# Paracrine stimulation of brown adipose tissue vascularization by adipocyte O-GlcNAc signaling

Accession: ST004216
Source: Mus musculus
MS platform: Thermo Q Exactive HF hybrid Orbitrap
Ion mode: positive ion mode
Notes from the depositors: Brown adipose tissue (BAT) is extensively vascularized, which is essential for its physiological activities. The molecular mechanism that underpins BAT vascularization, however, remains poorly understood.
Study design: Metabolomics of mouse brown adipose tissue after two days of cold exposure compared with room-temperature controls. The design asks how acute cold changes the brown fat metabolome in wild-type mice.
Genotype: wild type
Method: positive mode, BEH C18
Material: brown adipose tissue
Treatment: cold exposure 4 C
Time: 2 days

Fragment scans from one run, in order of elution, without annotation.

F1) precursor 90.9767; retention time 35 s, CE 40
64.7379 100
62.9820 97
61.0671 95
66.9704 94
79.5873 92
59.0931 86

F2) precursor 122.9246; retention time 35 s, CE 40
122.9246 100
94.1523 66
58.8083 60
89.9425 57
50.8805 54
56.7050 54
86.4513 53
73.6863 50

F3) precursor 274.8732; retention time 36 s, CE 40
122.9246 100
190.9120 5
207.0509 5
206.8862 2

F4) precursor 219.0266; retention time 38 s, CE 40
84.0809 100
102.0914 53
130.0865 41
164.9608 27

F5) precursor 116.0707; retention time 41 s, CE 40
70.0652 100
116.0707 17

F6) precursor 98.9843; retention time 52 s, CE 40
98.9843 100

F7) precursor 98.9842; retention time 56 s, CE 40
98.9843 100

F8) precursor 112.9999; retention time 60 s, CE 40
112.9999 100
70.0289 5
96.0081 4
98.9843 1
95.0242 1

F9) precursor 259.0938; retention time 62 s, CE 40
123.0555 100
137.0460 81
98.9845 6
217.8753 4

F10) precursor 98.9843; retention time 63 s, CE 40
98.9843 100

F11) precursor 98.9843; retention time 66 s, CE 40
98.9843 100

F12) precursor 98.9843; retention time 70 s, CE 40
98.9843 100

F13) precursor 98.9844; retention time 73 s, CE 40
98.9843 100

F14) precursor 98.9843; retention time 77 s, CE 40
98.9843 100
57.9351 1

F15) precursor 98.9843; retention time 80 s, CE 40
98.9844 100
57.9351 1

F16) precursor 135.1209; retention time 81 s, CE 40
89.1154 100

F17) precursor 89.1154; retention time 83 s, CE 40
89.1153 100
72.0888 12
60.9579 10
72.9370 8
68.9522 7
56.9426 5
57.0338 5
72.0448 4
77.0419 4
71.8862 4
74.9013 3
67.0544 3

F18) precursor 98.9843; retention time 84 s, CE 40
98.9843 100
57.9351 1

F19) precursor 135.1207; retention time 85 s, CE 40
89.1153 100

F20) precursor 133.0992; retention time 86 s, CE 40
87.1000 100
86.0966 21
70.0735 4

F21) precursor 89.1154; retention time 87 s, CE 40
89.1154 100
72.0889 10
68.9523 6
60.9579 6
52.0532 5

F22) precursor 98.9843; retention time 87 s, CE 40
98.9843 100
57.9351 1

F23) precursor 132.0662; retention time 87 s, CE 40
86.0966 100
69.0701 6

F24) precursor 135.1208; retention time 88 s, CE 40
89.1154 100
135.1210 2

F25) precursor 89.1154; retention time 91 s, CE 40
89.1154 100
72.0889 12
87.0964 4
59.8942 4

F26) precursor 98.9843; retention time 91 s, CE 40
98.9843 100
57.9351 1

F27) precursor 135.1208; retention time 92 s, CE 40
89.1154 100

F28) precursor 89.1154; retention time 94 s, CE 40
89.1154 100
72.0889 10
66.9606 5
84.8934 5

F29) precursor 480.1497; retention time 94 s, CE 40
137.0461 100
97.0286 7
349.0544 4

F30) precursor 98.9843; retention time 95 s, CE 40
98.9843 100
57.9351 2
